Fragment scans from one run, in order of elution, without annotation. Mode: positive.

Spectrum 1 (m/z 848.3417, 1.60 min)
101.071=247
185.092=67
195.076=71
196.060=58
212.103=85
213.087=194
230.077=76
230.114=216
245.077=50
251.103=364
279.098=153
299.136=174
310.104=48
327.130=999
328.114=103
328.133=94
407.157=229
424.182=49
425.167=197
442.194=923
443.197=91
552.243=56

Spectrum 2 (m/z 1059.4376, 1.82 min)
101.071=129
184.108=80
195.076=84
212.103=969
213.087=196
230.114=88
251.103=250
279.098=144
299.135=205
327.130=999
327.167=780
407.157=180
424.183=145
441.210=164
442.158=92
521.199=257
538.226=541
636.266=123
653.291=534
654.292=83
688.256=80
716.250=156

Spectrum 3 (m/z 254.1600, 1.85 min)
109.028=35
127.039=281
128.042=11
145.050=721
146.053=26
162.076=24
163.060=999
164.064=39
180.087=20
188.071=10
209.129=10
254.160=13

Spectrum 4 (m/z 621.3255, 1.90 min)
116.071=37
126.055=62
129.102=17
167.118=18
187.108=29
195.113=92
213.124=569
214.127=29
215.103=19
310.140=27
310.176=391
311.179=32
312.156=25
381.213=15
407.229=999
408.233=121
409.209=19

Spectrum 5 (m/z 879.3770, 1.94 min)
169.097=104
214.053=86
249.091=246
252.135=111
270.145=160
284.124=69
295.096=250
316.151=85
378.133=88
385.172=66
396.144=442
417.179=118
435.191=77
482.225=131
500.236=220
546.223=279
564.234=999
565.237=148
567.278=67
585.289=116
679.261=76
732.324=74

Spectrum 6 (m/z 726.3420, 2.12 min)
167.082=91
183.149=142
184.108=223
211.144=258
212.103=999
213.107=59
230.077=210
282.072=68
286.176=959
287.181=83
309.156=73
327.130=54
394.245=61
396.152=60
405.214=71
406.135=68
422.240=118
424.146=193
441.174=89
497.272=261
521.199=114
634.284=61

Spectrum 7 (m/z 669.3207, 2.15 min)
167.082=90
184.108=221
195.077=37
212.067=26
212.103=999
213.107=50
229.155=761
230.077=194
230.158=42
282.072=62
310.103=50
327.130=45
378.141=26
379.125=36
396.152=59
406.136=45
407.119=36
423.224=34
424.146=121
440.251=179
441.173=50
441.255=27

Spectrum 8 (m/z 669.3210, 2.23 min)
129.102=37
159.113=38
167.082=82
184.108=206
195.077=48
212.103=999
213.107=62
229.155=797
230.077=201
230.159=55
282.072=69
293.161=49
310.103=54
327.130=37
396.152=62
406.136=50
407.120=37
423.225=33
424.147=124
440.251=190
441.174=50
652.294=39

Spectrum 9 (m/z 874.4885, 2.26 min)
129.102=775
187.108=319
213.087=124
215.103=390
230.150=879
231.098=128
344.146=337
359.193=148
377.146=165
427.183=115
430.302=136
442.302=130
445.193=733
531.351=160
555.278=164
573.288=277
658.378=128
668.363=550
686.373=999
687.376=200
785.441=388
874.492=188

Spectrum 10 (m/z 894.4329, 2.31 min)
184.108=201
185.056=175
209.092=186
212.103=754
229.155=882
230.077=254
393.141=679
410.167=492
421.135=179
437.179=354
438.162=892
440.251=318
455.188=179
587.211=281
604.236=397
632.232=499
648.274=340
649.258=201
666.286=154
860.381=136
876.422=999
877.423=318

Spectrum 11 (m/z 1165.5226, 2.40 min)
159.113=342
187.108=469
256.093=482
274.104=377
302.135=396
318.093=386
355.161=543
389.130=643
426.199=336
486.184=617
504.157=605
504.194=399
557.221=670
644.215=677
672.247=494
690.258=352
743.281=480
794.295=387
812.306=956
830.318=999
911.376=411
929.385=427

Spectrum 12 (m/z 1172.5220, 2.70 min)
101.071=99
195.076=73
212.103=592
213.087=99
229.155=999
251.103=144
279.098=73
292.129=68
299.135=133
326.146=73
327.130=664
407.156=119
424.183=70
440.251=472
493.204=67
521.199=243
538.226=465
554.294=66
688.258=77
716.252=93
733.278=69
766.373=370

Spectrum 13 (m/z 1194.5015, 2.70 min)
152.122=20
191.951=26
229.156=27
246.875=26
414.843=25
501.029=27
505.230=28
548.964=25
576.274=197
608.552=29
755.261=33
774.285=25
1079.480=178
1080.481=57
1081.415=37
1082.419=30
1177.471=62
1194.504=999

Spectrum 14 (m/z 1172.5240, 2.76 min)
101.071=103
212.103=538
229.155=999
251.103=91
279.098=85
292.129=104
299.136=132
326.146=86
327.130=681
343.198=74
407.156=81
424.182=70
440.250=383
493.204=77
510.231=66
521.200=221
538.226=454
554.295=64
688.257=72
716.254=78
749.347=68
766.375=337

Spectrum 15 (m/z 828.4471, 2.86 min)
229.155=999
244.093=456
312.192=150
315.166=523
330.203=162
343.162=707
369.214=524
384.152=312
397.208=202
402.162=202
414.235=229
442.230=310
455.225=153
456.209=147
465.210=390
483.220=608
501.231=375
554.295=146
564.279=167
572.304=166
582.289=710
600.300=332

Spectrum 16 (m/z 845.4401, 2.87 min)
129.102=90
187.071=132
229.155=206
244.093=153
301.115=171
301.151=155
355.162=81
359.156=92
412.183=115
427.158=161
466.168=131
481.204=155
484.179=261
499.216=90
555.252=113
565.237=317
573.265=159
583.248=999
584.251=149
601.259=220
678.322=112
696.331=246

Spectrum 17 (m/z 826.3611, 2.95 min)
129.102=73
185.165=103
187.071=231
201.123=435
213.160=80
229.119=131
245.114=102
266.150=156
272.161=129
299.101=87
300.156=831
312.156=999
313.159=69
330.166=167
369.178=91
371.229=88
399.224=165
411.224=73
428.144=164
429.234=257
527.212=72
728.381=81

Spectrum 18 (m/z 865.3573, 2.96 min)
185.092=97
213.087=999
214.091=49
215.103=64
230.114=54
231.061=71
265.155=193
266.148=49
284.161=141
288.083=90
312.156=851
325.114=54
343.125=88
371.120=101
389.130=140
427.183=123
477.235=634
478.238=86
542.209=61
583.202=62
664.260=58
682.268=96

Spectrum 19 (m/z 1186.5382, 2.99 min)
101.071=69
195.077=65
212.103=249
213.087=63
243.171=999
251.103=80
279.098=47
292.129=42
299.135=83
326.146=44
327.130=430
357.214=45
407.156=77
424.183=43
454.266=279
493.204=46
510.231=44
521.199=154
538.226=322
688.258=60
716.252=61
780.389=167

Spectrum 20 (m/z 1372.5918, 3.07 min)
185.092=86
213.087=189
243.134=115
270.109=231
284.160=76
288.134=74
312.156=235
326.170=75
327.131=147
329.150=82
353.146=264
371.157=228
459.210=92
485.201=98
490.232=125
500.214=316
518.225=197
584.430=73
586.592=76
681.290=195
699.300=999
779.113=73

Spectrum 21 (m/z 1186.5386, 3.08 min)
101.071=95
195.077=80
212.103=319
213.087=55
243.171=999
244.174=61
251.103=76
299.135=75
327.130=509
357.212=61
375.909=51
407.156=69
454.268=247
493.202=85
521.199=179
538.226=290
618.254=55
688.253=69
716.251=90
733.278=72
763.360=58
780.389=185

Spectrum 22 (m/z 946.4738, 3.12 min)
187.108=261
215.103=388
231.098=465
272.124=131
288.119=169
298.140=252
302.098=135
316.150=209
355.161=178
383.156=148
385.135=169
401.166=188
403.146=999
427.182=365
484.204=295
502.215=255
581.219=184
599.232=362
617.243=619
680.288=157
698.301=399
716.310=374

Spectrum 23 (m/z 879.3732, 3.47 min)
180.102=177
185.092=88
213.087=999
230.114=72
231.061=69
279.171=262
284.161=132
288.083=97
312.156=880
313.159=74
325.115=70
343.125=94
371.121=94
389.130=156
427.183=173
473.239=42
491.251=401
492.255=58
542.210=63
565.190=51
583.198=57
682.268=114

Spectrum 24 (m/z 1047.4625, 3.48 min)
169.097=95
180.102=142
185.093=87
213.087=999
279.171=229
284.125=82
312.155=856
327.130=113
328.114=350
385.136=114
399.151=132
402.161=80
468.174=251
486.182=94
491.251=412
511.215=142
521.199=109
529.225=201
539.210=465
557.221=330
751.288=84
850.352=93

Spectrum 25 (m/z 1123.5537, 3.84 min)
187.108=332
215.103=363
231.098=422
272.124=300
298.140=421
302.098=287
316.150=348
355.160=325
403.146=989
427.182=377
484.204=403
502.216=410
581.222=371
583.274=274
599.232=597
601.285=281
617.242=759
671.288=232
698.300=683
716.310=999
797.373=275
815.378=281

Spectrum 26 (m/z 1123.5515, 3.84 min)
187.108=328
215.103=337
231.098=453
288.119=242
298.140=285
314.171=232
316.151=287
355.162=290
401.167=250
403.146=999
427.184=308
484.205=478
502.215=478
583.273=269
599.231=572
601.284=268
617.242=616
680.292=245
698.299=771
716.311=784
797.369=238
815.376=234

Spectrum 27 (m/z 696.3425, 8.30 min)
101.060=12
109.101=23
113.060=14
121.101=16
123.042=27
123.080=22
123.117=18
137.057=22
181.084=13
237.110=14
337.024=25
393.086=37
469.118=32
525.181=316
526.183=31
553.484=12
554.487=172
555.491=67
581.244=999
582.248=188
637.306=283
638.309=74

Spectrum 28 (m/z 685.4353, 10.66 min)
116.848=50
123.042=215
137.057=84
164.009=58
181.084=92
195.099=57
195.793=57
209.079=70
237.110=94
262.166=44
267.120=56
312.812=49
313.162=52
675.130=62
685.436=999

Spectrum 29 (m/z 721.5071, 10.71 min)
109.101=86
123.042=358
137.057=158
181.083=165
197.079=157
209.078=114
211.094=113
233.226=111
251.237=188
255.120=109
295.151=98
325.274=142
495.266=240
551.329=370
565.518=67
567.498=576
579.498=954
579.536=146
580.501=999
580.540=136
581.505=147
607.390=263

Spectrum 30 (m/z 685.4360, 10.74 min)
120.966=232
123.042=98
137.057=45
158.964=47
164.008=556
179.105=20
181.084=35
195.099=23
197.079=24
209.079=29
223.094=21
226.952=185
237.110=25
240.968=31
295.152=20
387.190=21
523.472=356
545.454=409
617.513=125
618.516=30
643.431=144
685.436=999

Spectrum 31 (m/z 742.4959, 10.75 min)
120.966=205
123.042=64
158.964=42
164.008=367
226.952=96
240.967=35
331.261=251
334.970=26
345.277=52
427.222=203
441.237=36
565.519=46
579.498=160
579.536=75
587.502=33
601.479=610
601.519=81
602.482=113
619.490=67
699.457=999
700.461=212
742.502=377

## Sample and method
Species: Streptomyces sp.
Acquired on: Q Exactive
Preparation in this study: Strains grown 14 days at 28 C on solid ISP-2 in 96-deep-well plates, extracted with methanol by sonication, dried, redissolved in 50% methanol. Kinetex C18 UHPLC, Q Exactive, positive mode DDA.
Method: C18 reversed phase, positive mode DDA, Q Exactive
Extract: methanol
Medium: ISP-2 agar
Material: culture extract
Time: 14 days
Data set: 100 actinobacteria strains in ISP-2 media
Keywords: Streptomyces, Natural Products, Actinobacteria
